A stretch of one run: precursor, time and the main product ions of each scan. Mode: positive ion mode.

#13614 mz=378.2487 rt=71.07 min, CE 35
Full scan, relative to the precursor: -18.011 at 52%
112.921|5.36 / 126.864|5.91 / 129.150|8.78 / 134.931|6.38 / 145.011|17.02 / 168.990|5.60 / 173.024|11.98 / 178.923|13.96 / 180.811|11.54 / 203.198|8.78 / 205.121|5.98 / 223.214|11.10 / 235.108|10.17 / 241.096|13.93 / 254.759|5.50 / 271.276|5.18 / 273.239|5.08 / 275.174|6.67 / 277.194|5.94 / 289.008|6.10 / 291.212|10.24 / 301.315|5.16 / 310.835|10.21 / 342.697|59.91 / 348.851|10.24 / 359.801|24.99 / 360.436|100.00 / 369.955|32.25

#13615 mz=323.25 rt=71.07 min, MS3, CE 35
111.100|8.10 / 116.990|16.96 / 120.988|19.86 / 129.116|7.82 / 135.096|30.00 / 136.963|14.07 / 155.133|11.51 / 164.913|7.43 / 168.836|12.68 / 174.870|6.63 / 183.122|37.30 / 185.384|12.88 / 193.271|9.39 / 196.815|17.46 / 205.190|8.85 / 209.194|10.19 / 235.233|9.85 / 245.297|35.40 / 247.414|17.66 / 251.182|10.17 / 253.269|18.82 / 263.102|14.90 / 277.033|11.20 / 279.001|8.39 / 281.197|11.16 / 287.330|44.63 / 295.456|11.98 / 305.165|100.00

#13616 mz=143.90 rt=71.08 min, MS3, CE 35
126.036|100.00

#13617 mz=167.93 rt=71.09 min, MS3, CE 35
98.866|5.72 / 107.782|36.62 / 109.074|17.35 / 110.053|37.45 / 122.249|8.86 / 125.301|7.57 / 126.001|100.00 / 126.901|41.60 / 137.974|82.57 / 150.091|36.11

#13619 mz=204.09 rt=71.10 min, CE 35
83.970|4.21 / 95.988|14.53 / 96.869|5.29 / 113.944|55.71 / 125.996|55.08 / 126.974|5.76 / 138.024|27.54 / 143.944|100.00 / 145.043|5.08 / 149.946|6.38 / 155.961|26.42 / 167.923|91.80 / 186.067|42.99

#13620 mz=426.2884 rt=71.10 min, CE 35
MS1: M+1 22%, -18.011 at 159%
128.919|17.47 / 169.157|10.11 / 171.083|5.86 / 202.775|8.00 / 254.947|31.86 / 257.259|7.19 / 268.186|17.33 / 280.772|24.72 / 285.053|10.46 / 311.298|8.78 / 349.314|28.32 / 351.322|10.82 / 367.301|5.18 / 376.977|15.31 / 377.730|11.88 / 380.037|5.74 / 382.429|19.04 / 385.187|28.74 / 390.723|66.41 / 393.816|7.43 / 408.363|100.00 / 409.320|6.87 / 411.031|17.35

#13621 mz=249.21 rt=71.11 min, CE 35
114.846|44.02 / 116.950|11.46 / 172.953|100.00 / 174.937|11.98 / 207.857|5.72 / 231.049|13.61

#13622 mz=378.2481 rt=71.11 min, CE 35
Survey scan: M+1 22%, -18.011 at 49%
138.949|4.33 / 144.822|7.35 / 146.988|7.40 / 150.828|11.72 / 154.935|23.01 / 161.181|11.45 / 191.235|7.35 / 197.170|8.15 / 207.136|9.09 / 214.012|9.92 / 215.127|4.82 / 216.776|5.40 / 243.287|4.33 / 272.968|8.03 / 309.278|7.57 / 310.976|16.99 / 334.275|16.66 / 343.419|18.38 / 345.005|9.11 / 346.195|54.74 / 360.125|100.00 / 360.994|76.12

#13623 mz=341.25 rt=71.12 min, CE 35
247.299|6.99 / 323.297|100.00

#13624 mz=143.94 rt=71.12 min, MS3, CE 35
125.900|100.00

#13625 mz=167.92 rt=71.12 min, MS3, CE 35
80.121|4.88 / 97.927|6.40 / 99.045|6.13 / 108.503|5.08 / 109.992|53.03 / 112.028|6.62 / 122.137|19.35 / 125.942|100.00 / 127.003|6.77 / 138.019|26.03 / 150.010|57.03

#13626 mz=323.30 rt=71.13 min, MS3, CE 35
92.977|10.30 / 138.930|5.38 / 146.860|6.16 / 149.222|6.92 / 157.085|12.49 / 167.209|6.88 / 169.022|10.78 / 173.136|14.45 / 183.207|33.86 / 185.086|12.61 / 193.217|5.22 / 195.124|4.19 / 197.156|11.55 / 198.995|6.52 / 210.973|5.78 / 215.218|4.20 / 221.200|7.57 / 229.174|7.76 / 235.006|5.64 / 238.948|6.29 / 245.275|18.68 / 247.183|23.41 / 277.004|5.73 / 287.349|30.35 / 295.223|9.09 / 305.251|100.00

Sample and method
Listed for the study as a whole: food metagenome, blank sample
Instrument: LTQ-FT (Thermo Fisher Scientific)
Sample: food: Lactic acid bacteria beverages; organism: food metagenome
Data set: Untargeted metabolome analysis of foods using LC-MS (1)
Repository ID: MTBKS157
